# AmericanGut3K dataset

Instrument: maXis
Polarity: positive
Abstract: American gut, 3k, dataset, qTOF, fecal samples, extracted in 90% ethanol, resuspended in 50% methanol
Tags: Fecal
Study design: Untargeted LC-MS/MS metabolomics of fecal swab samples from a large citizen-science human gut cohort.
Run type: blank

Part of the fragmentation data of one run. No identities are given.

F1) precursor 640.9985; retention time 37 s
557.4958 100
640.9944 84
602.0222 77
637.9904 53
381.8399 51
572.7212 51
614.9666 51
206.9684 47
393.9810 44
603.0726 44

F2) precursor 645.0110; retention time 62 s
645.0119 100
614.8018 23
641.0016 20
304.8535 20
227.1367 18
357.8320 18
468.8991 18
572.7581 17
232.1620 15
229.9228 11

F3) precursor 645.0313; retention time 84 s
412.1040 100
395.9044 58
171.9532 40
127.0016 35
479.8215 33
541.8986 27
642.9973 26
498.6721 22

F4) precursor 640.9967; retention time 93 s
602.0179 100
391.9258 94
640.9937 94
250.9095 91
559.7745 84
479.7381 81
624.8582 81
616.8293 75
493.7059 72
288.9308 69

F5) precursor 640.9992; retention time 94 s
640.9979 100
602.0288 86
473.8015 44
259.9723 42
482.9637 42
503.8234 42
185.9462 39
509.0303 39
455.8060 34
602.7020 34

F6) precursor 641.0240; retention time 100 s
523.2487 100
435.9779 97
630.2365 76
309.9596 71
358.1159 58
582.0164 58
367.9715 53
602.0336 53
577.8459 50
274.9336 45

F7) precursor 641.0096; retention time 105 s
641.0119 100
635.5995 73
611.1219 71
603.0615 44
365.9414 42
186.9710 40
496.7705 40
518.0265 40
612.8964 40
371.8063 38

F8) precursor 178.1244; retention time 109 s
178.1239 100
119.0441 12
91.0504 12
155.9789 7
137.9216 7
149.0073 7
122.0149 6
128.9496 6
154.9279 6
119.0053 6

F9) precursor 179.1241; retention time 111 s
119.0491 100
179.1254 88
91.0526 40
121.0559 23
132.0009 23
120.0804 18
155.9737 17
126.8641 15

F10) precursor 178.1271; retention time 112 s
119.0484 100
149.0137 64
154.9361 39
91.0527 35

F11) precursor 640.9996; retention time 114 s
602.0225 100
417.8082 53
606.0926 46
311.9427 44
599.9790 41
603.0427 37
480.8334 32
518.0096 32
562.0084 32
628.7760 32

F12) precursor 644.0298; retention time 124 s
641.0118 100
365.2477 41
475.8093 33
571.8979 33
332.9408 32
391.8688 32
504.4595 31
602.0282 31
339.1686 29
508.7557 28
